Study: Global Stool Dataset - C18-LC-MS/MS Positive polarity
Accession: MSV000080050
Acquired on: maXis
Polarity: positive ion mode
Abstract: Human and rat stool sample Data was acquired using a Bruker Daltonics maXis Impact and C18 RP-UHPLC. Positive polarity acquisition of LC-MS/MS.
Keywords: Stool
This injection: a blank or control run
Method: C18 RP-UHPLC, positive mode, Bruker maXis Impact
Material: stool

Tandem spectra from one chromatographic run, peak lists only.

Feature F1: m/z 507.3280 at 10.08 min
strong (>30%): 507.3286
medium (5-30%): 140.0868 143.1096 158.9858 170.9994 246.0672 279.1897 282.9186 301.1335 303.0648 303.2448 305.0647 308.6686 318.1449 323.2189 337.1950 347.1407 368.1291 370.9299 377.0920 381.1908 382.1151 409.2431 437.2016 442.4875 458.1489 489.2504 505.3344

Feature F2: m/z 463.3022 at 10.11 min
strong (>30%): 463.3021
medium (5-30%): 135.9234 140.0680 149.0967 152.8899 170.0883 194.0231 197.1645 239.0447 295.1445 301.1558 308.1800 309.1802 312.7928 321.2228 321.9393 322.0106 323.2245 323.8609 326.8224 339.1947 340.0592 340.9909 341.1304 365.1604 376.8568 378.1892 435.0515

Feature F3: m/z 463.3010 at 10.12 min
strong (>30%): 463.2997
medium (5-30%): 152.8998 154.8922 165.1295 170.8930 179.1816 195.1212 208.8545 221.8718 234.0677 243.1156 246.0907 253.0810 257.1414 261.0481 264.8891 266.8382 281.9467 320.0661 320.9593 327.1852 338.8654 339.2207 345.2252 359.9413 385.0428 419.1219 419.1800

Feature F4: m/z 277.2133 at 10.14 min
strong (>30%): 149.0225
medium (5-30%): 121.0291 150.0278
weak (<5%): 234.1287

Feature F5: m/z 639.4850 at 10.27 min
strong (>30%): 321.2065 339.2184 357.2289
medium (5-30%): 121.0498 135.0788 158.9620 216.1764 265.2492 279.1165 301.1782 321.2866 322.1779 336.1315 337.2120 340.2215 343.2228 355.2124 358.1999 358.2358 359.2137 375.2390 376.2465 377.2468 385.1789 445.0877 457.1280 466.7102 639.4829

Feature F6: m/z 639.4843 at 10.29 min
strong (>30%): 321.2080 339.2185 340.2260 357.2290
medium (5-30%): 151.0471 197.1811 276.2184 330.1980 333.2028 343.1983 343.2261 355.2079 363.2143 363.2522 365.1527 369.2512 375.2433 381.2180 405.2718 407.2108 422.1261 434.2183 439.2488 505.2243 536.1271 537.2552 619.9532 639.4871

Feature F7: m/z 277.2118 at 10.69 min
strong (>30%): 149.0232
medium (5-30%): 48.0217 85.8877 99.9870 121.0265 123.0923 127.1051 135.0280 145.0901 150.0277 152.9464 159.1137 162.1038 165.0681 170.9526 179.0165 179.9272 185.1370 191.1295 204.0900 205.1014 211.9770 211.9972 234.1273 235.1229 236.1431 249.1477 262.1602

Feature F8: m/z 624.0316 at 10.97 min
strong (>30%): 622.0287
medium (5-30%): 477.9885 540.0063
weak (<5%): 415.9698 475.9906 541.0120 558.0179

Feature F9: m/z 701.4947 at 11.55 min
strong (>30%): 327.2275 373.2313 374.2385
medium (5-30%): 157.0369 161.9419 186.0279 190.9702 223.1318 234.0737 244.9133 246.0002 269.0506 291.0947 305.2419 314.0984 318.9325 320.7704 328.2293 337.2097 346.8705 351.2515 371.3397 389.3098 399.2202 439.2072 464.9045 476.2447 553.2870

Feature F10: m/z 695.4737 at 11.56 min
strong (>30%): 321.2123 339.2191 340.2251
medium (5-30%): 104.9587 115.0358 213.1246 239.0262 278.2208 303.1756 314.1864 327.2299 329.2488 337.2097 348.2305 352.2518 357.2272 358.2289 364.2414 367.2944 369.1749 373.2248 383.2583 385.2572 389.2117 395.2071 429.0974 590.2367 659.5056

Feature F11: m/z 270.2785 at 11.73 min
strong (>30%): 115.9628 201.1598 258.1982 270.2768
medium (5-30%): 107.0584 107.0899 116.1063 117.0721 121.1066 123.1144 129.0667 131.0831 134.0711 136.0577 137.0998 145.0994 147.1172 149.0933 157.1006 162.1012 167.9845 175.1105 175.1472 193.1488 213.1389 230.1578 255.2068 267.2276

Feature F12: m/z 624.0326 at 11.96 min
strong (>30%): 622.0300
medium (5-30%): 415.9728 477.9853 540.0071
weak (<5%): 393.9705 413.9738 455.9831 475.9957 558.0195 624.0316

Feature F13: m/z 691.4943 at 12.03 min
strong (>30%): 691.4907
medium (5-30%): 113.0256 117.0807 162.0480 189.0055 247.8333 279.1928 309.1260 312.7819 319.2589 333.1916 348.9983 351.1852 359.0136 359.2133 365.1638 397.9459 399.9747 411.8888 429.2040 453.0021 463.1270 519.1511 529.1765 553.3331 575.3081 576.0000 642.7619

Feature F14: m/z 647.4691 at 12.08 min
strong (>30%): 647.4679
medium (5-30%): 151.9767 158.9606 191.1073 209.9730 237.2223 241.0677 243.0963 268.8186 286.8773 298.2838 301.1400 305.2240 308.9581 319.1238 321.2357 327.2283 343.2109 343.7893 347.2143 391.2805 391.9020 509.1227 532.2490 546.1464 565.2306 577.2978 602.2437

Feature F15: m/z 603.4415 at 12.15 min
strong (>30%): 603.4404
medium (5-30%): 106.0611 162.0530 166.9195 226.1225 247.0828 256.0170 299.1255 301.1296 302.1423 305.2344 311.1702 322.2419 323.1775 327.2259 327.2834 338.6525 348.1224 355.8943 373.2020 374.2367 374.8330 390.2613 420.7504 442.9470 510.8419 537.2177 543.2933

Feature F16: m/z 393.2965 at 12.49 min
strong (>30%): 149.0225 150.0284 170.9936 174.9900 185.0121 189.0042
medium (5-30%): 98.9659 116.9861 126.9701 130.9986 140.9892 141.0217 145.0140 154.9613 155.0394 158.9674 158.9963 167.0308 167.0660 173.0116 177.0065 178.9791 184.9825 187.0268 199.0042 207.0755 269.1090 303.2304

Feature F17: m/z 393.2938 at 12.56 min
strong (>30%): 149.0235
medium (5-30%): 54.9465 98.9750 123.1186 135.0993 140.9963 142.9962 150.0291 151.0275 154.0176 155.0116 156.9822 158.9934 167.0380 170.9911 173.0138 174.9876 177.0017 179.0095 183.0736 189.0068 193.0522 200.9980 213.0399 331.1930 346.1929 379.2780 391.2693

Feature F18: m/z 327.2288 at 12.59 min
strong (>30%): 327.2288
medium (5-30%): 96.0960 98.9837 118.9637 119.0829 120.0806 121.1000 135.0879 140.9938 157.9322 165.1267 181.8894 192.0868 199.0218 209.1845 220.8655 225.1253 232.8615 237.1641 241.1943 245.8813 252.9064 253.9095 272.1434 281.1157 284.2893 289.2523 309.2832

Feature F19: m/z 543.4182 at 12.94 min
strong (>30%): 543.4186
medium (5-30%): 133.0876 151.0102 158.9679 175.0026 187.1162 231.1718 241.9942 255.0603 257.2523 262.9875 284.9914 286.9544 291.2229 320.0047 325.1133 325.7910 327.2205 405.2949 428.9811 429.2076 434.7726 453.2808 483.0827 497.3859 521.7942 541.1035 541.4457

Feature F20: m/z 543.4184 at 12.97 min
strong (>30%): 543.4178
medium (5-30%): 126.0270 183.0519 184.8879 195.1345 201.0852 221.1553 247.1139 271.1702 289.1642 305.1370 321.1436 321.2362 326.2182 328.1885 340.1830 343.8075 367.1869 374.0250 378.2115 403.7358 406.3160 415.9364 458.6671 484.8188 498.3928 499.3481 541.4023

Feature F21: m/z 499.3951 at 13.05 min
strong (>30%): 499.3970
medium (5-30%): 117.9599 158.9656 184.8854 187.0369 201.9037 217.9863 228.1841 239.1458 247.1329 270.9349 271.9534 275.9276 282.9451 301.1358 305.9817 308.0959 315.1205 369.7017 383.2540 415.0901 418.0354 441.2003 443.2987 496.3321 496.5668 497.3489 497.4231

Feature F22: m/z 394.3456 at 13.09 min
strong (>30%): 394.3452
medium (5-30%): 118.9745 126.9616 126.9772 130.1642 134.0973 136.0461 139.0041 140.0043 143.0072 149.0232 173.0112 174.9877 176.0632 176.9810 185.9857 187.0277 188.0311 195.0607 199.0077 204.0275 209.0907 221.1850 223.0276 265.7932 271.1246 292.7961 349.2308

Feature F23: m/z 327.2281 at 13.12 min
strong (>30%): 256.2628 327.2292
medium (5-30%): 107.0615 109.1104 116.9740 121.0978 127.9692 142.0745 186.9696 187.1082 187.2252 192.8755 201.1784 210.8855 215.8885 220.8717 232.9585 233.8965 251.1550 251.7930 251.9337 257.2676 257.8937 284.2903 285.2806 286.2776 293.1837 325.2112

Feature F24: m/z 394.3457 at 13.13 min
strong (>30%): 394.3448
medium (5-30%): 134.0961 303.2305 323.2628 349.2306
weak (<5%): 112.9875 133.0854 141.0169 150.0256 157.0118 158.9906 170.9888 172.1218 173.0144 184.9799 185.0124 189.0218 196.0576 197.1474 205.0538 206.1252 219.9039 314.2000 319.2978 348.3190 354.1677 392.2578 392.3118

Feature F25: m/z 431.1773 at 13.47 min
strong (>30%): 431.1767
medium (5-30%): 123.1142 139.1167 145.0660 158.9707 159.1213 165.0476 165.0859 172.0379 179.1440 180.9794 184.8881 185.0152 190.8958 210.9911 245.1962 255.1655 281.1092 289.1747 293.2097 347.1590 382.2857 384.3171 391.2782 393.2944 402.1323 416.1605 429.3947

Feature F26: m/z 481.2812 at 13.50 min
strong (>30%): 481.2811
medium (5-30%): 159.0107 164.1066 174.0670 176.0658 185.0989 185.1368 217.1916 237.0601 248.9141 258.1428 264.8769 275.1290 313.1405 320.0901 343.2225 344.0917 345.2098 350.2657 380.2208 386.7251 387.3077 425.3048 428.8746 435.3037 441.2901 478.2894 479.3289

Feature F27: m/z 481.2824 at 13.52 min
strong (>30%): 481.2833
medium (5-30%): 101.0710 132.1012 171.0901 209.0724 216.9661 219.1617 220.1721 225.0448 227.0620 227.1579 229.1619 230.0732 230.9303 233.0918 235.0962 269.1121 289.1103 293.1190 294.9460 296.2343 339.1428 347.1736 394.2192 439.2357 441.2963 443.2962 463.3150

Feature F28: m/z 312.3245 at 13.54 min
strong (>30%): 312.3243
medium (5-30%): 91.0528 97.9934 114.9994 116.1040 117.9576 135.9695 151.1496 176.0658 192.0785 196.9716 207.9902 210.2207 218.1329 220.9870 222.9652 232.9494 239.0935 252.0410 254.2104 265.1519 268.2910 272.2746 287.2342 294.0966 294.3420 297.2040 310.3116

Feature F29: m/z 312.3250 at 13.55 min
strong (>30%): 312.3252
medium (5-30%): 96.0881 109.0974 117.9597 135.9747 139.1189 152.1556 153.0444 158.9580 172.1655 173.0090 174.1377 175.1096 177.1620 191.0824 194.0393 206.9795 225.0864 228.0905 243.0592 244.1513 256.2654 272.1695 273.1805 278.9669 283.2693 295.1302 296.1419

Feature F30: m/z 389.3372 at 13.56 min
strong (>30%): 149.0229 389.3352
medium (5-30%): 98.9895 111.0813 147.1056 150.0259 150.0568 177.0112 184.8884 188.8114 189.1136 219.0998 221.1465 230.9211 233.9002 236.2313 253.1497 258.8937 313.7913 314.0555 327.1991 336.1586 341.1957 342.3128 345.2243 371.2419 377.0913 387.1471

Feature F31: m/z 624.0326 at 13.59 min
strong (>30%): 622.0280
medium (5-30%): 393.9705 477.9875 540.0045
weak (<5%): 415.9703 475.9973 558.0117 624.0288

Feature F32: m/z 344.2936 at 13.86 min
strong (>30%): 344.2899
medium (5-30%): 109.1020 111.0813 112.9114 131.1024 137.1286 146.1018 151.1055 152.1973 162.0985 163.1428 180.9787 190.0041 197.8736 219.8831 227.1848 235.9167 240.1734 247.2014 252.0693 272.2056 273.1706 276.9287 280.1632 299.2766 301.1916 302.2170 313.1543

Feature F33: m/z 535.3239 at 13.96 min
strong (>30%): 318.7923 381.7975 535.3249
medium (5-30%): 149.0409 158.9633 188.8827 219.9100 264.2652 284.8206 303.8681 309.8143 316.7984 319.7960 323.0028 336.8040 354.8063 363.7878 363.8738 399.7962 408.7849 426.7964 442.8137 444.8110 448.7143 471.7913 487.8075 495.3012 533.3430

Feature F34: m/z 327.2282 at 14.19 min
strong (>30%): 327.2277
medium (5-30%): 95.0816 115.0763 115.9640 117.9578 180.1486 187.2297 192.8766 202.8667 210.8843 215.8868 217.9115 220.8676 230.8694 233.8996 235.8947 236.8952 238.8803 240.8719 243.8792 245.8786 253.9055 261.8970 271.2090 281.1461 281.9032 282.2771 325.2127

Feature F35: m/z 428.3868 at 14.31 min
strong (>30%): 428.3872
medium (5-30%): 146.9130 146.9925 158.9647 164.0711 171.0345 172.9832 174.9910 182.9931 183.0603 185.0180 193.0037 193.0441 200.9954 210.2210 259.9122 261.2341 284.8108 293.2113 316.9759 323.1028 338.3417 370.0499 373.1766 410.4220 425.4529 425.6657 426.3652

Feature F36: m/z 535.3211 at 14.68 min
strong (>30%): 535.3215
medium (5-30%): 148.8829 155.1022 158.9630 234.0307 259.7964 262.1599 271.2030 293.1054 301.1468 313.0278 313.7984 316.7977 318.7924 320.2681 327.2279 336.2534 367.1947 381.7972 408.7846 409.2223 426.7969 428.7962 444.8063 453.7805 471.7965 487.3082 532.3887

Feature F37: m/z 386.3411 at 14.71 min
strong (>30%): 386.3407
medium (5-30%): 97.0669 105.0360 108.0892 121.0957 135.1019 138.0917 145.0325 162.0101 183.0037 184.1025 191.0057 196.9159 199.1425 204.0930 213.0171 219.0530 240.1737 288.1178 295.1716 296.3304 327.1564 339.1980 346.2375 360.2879 371.1747 372.1558 384.1497

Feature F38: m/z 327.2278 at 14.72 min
strong (>30%): 327.2285
medium (5-30%): 98.9613 115.9656 116.9739 117.9565 126.9863 186.2211 192.8742 194.8706 195.8650 210.8829 211.1443 215.8871 218.8816 220.8665 222.8664 228.8947 230.8684 231.8641 233.9003 238.8773 240.8786 243.8874 251.9141 261.8971 263.8905 281.8947 325.2114

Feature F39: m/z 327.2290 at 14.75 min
strong (>30%): 327.2284
medium (5-30%): 115.9629 158.9632 175.8655 186.2194 192.8711 203.8900 210.8830 212.8767 215.8909 217.8860 220.8709 221.8695 233.8994 235.8931 238.8779 240.8721 243.8849 251.9073 253.9029 261.8838 284.2943 325.2140
weak (<5%): 174.8620 199.0331 230.8664 245.8846 250.2048

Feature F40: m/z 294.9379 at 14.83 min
strong (>30%): 115.9621 117.9586 229.9545
medium (5-30%): 101.0033 107.0873 119.9552 121.9504 126.9729 128.9606 128.9855 134.1427 135.9767 158.9655 164.1475 173.1322 183.1168 185.9927 195.9633 211.9491 212.0262 212.9389 223.1080 237.1369 247.9688 249.1277 249.9585 265.0875 293.1896

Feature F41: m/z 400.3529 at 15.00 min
strong (>30%): 400.3553
medium (5-30%): 105.0707 115.9650 158.9708 170.0364 171.2152 172.1298 174.0908 174.9813 175.0784 180.9900 194.9764 199.1510 227.0414 231.0968 233.9125 261.1892 265.1684 284.2547 285.2642 299.0915 314.1723 345.1622 352.6846 353.6868 385.3374 398.2030 398.4024

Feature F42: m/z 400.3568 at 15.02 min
strong (>30%): 400.3558
medium (5-30%): 101.0692 116.0700 117.9621 118.8706 149.8257 154.9886 162.9807 172.0512 172.1328 173.0904 210.0280 215.0354 229.1609 233.0727 233.1349 268.0994 273.1153 309.1791 327.9912 331.2066 332.7060 340.2571 352.2256 352.6921 353.1837 381.3151 398.2636

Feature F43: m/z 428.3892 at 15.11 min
strong (>30%): 428.3890
medium (5-30%): 135.0420 142.9974 158.0349 158.9661 159.1213 169.0090 177.0196 185.0208 186.9772 191.0279 205.1509 209.0699 214.1648 229.0647 246.1842 255.1182 294.0767 295.2163 313.1023 314.2570 326.9339 327.2358 382.1308 385.2020 389.2080 425.2851 426.3679

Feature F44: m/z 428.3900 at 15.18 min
strong (>30%): 428.3879
medium (5-30%): 49.9948 71.0419 153.0252 164.1400 172.9920 189.0875 190.9126 201.0181 203.0241 207.0143 213.0116 246.1823 254.9817 259.1055 269.1844 280.8597 285.3078 293.2067 297.1115 297.7766 316.1911 373.9761 385.2128 411.3415 413.4240 414.8154 426.3733

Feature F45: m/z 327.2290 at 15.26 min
strong (>30%): 327.2297
medium (5-30%): 98.9590 116.9725 117.9625 118.9660 123.9650 142.0653 158.9621 186.2197 192.8737 210.8826 212.8754 215.8904 217.8872 228.8919 230.8741 233.8609 233.8982 235.8952 238.8757 240.8750 243.8852 245.8782 251.9072 256.8877 261.8918 325.0890 325.2108

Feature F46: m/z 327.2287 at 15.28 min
strong (>30%): 327.2293
medium (5-30%): 98.9620 115.9616 116.9704 118.0636 128.9900 148.0887 158.9613 185.8817 186.2190 202.8682 215.8889 216.8942 217.8861 221.8658 223.8598 230.8731 233.8973 235.8929 237.9058 238.8806 243.8847 251.2152 251.9093 261.8929 263.8897 309.2136 325.2087

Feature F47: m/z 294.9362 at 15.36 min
strong (>30%): 115.9630 117.9587
medium (5-30%): 103.9895 119.9519 121.9510 126.9796 127.9535 133.9757 135.9673 137.0961 142.9954 143.9621 165.0936 174.1117 187.1138 195.1098 205.9800 211.9466 212.9504 213.9395 214.0191 225.9882 227.0263 229.9514 231.9536 235.0934 247.9652 293.1855

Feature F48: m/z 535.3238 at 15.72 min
strong (>30%): 535.3281
medium (5-30%): 155.1299 158.9645 170.0029 172.8605 177.1546 179.9274 189.0496 208.8862 223.0947 253.9165 264.8160 280.9331 287.1070 289.7874 291.8246 297.1013 318.7895 353.2340 354.9753 369.1218 381.7954 395.0728 400.0471 406.7903 415.8040 437.3517 442.3752

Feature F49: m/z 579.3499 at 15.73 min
strong (>30%): 579.3475
medium (5-30%): 170.9944 180.0341 190.9017 201.1338 214.1155 231.1393 255.2326 257.1288 303.1447 312.1184 317.0436 321.2337 325.1180 328.2292 338.1707 343.2176 344.2289 345.2032 373.2253 400.6636 408.3513 436.1221 446.3138 493.2425 558.3535 577.3852 577.4186

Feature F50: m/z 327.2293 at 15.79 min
strong (>30%): 327.2287
medium (5-30%): 115.9654 149.1019 157.1046 158.9672 186.2211 192.8721 202.8627 210.8829 215.8866 217.8839 220.8652 222.8608 224.8689 228.8967 230.8675 232.8594 233.9029 235.8966 238.8793 240.8750 243.8846 244.8766 245.1504 260.1245 261.8944 325.2125 325.2547

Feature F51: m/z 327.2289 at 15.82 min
strong (>30%): 327.2289
medium (5-30%): 102.9626 115.9653 128.9656 158.9663 186.2198 192.8717 202.8658 204.8610 210.8823 212.8809 215.8873 217.8896 220.8659 222.8617 228.8930 233.8983 234.9003 235.8962 238.0904 238.8803 239.8831 241.8951 242.8724 243.8833 245.8737 247.9249 325.2118
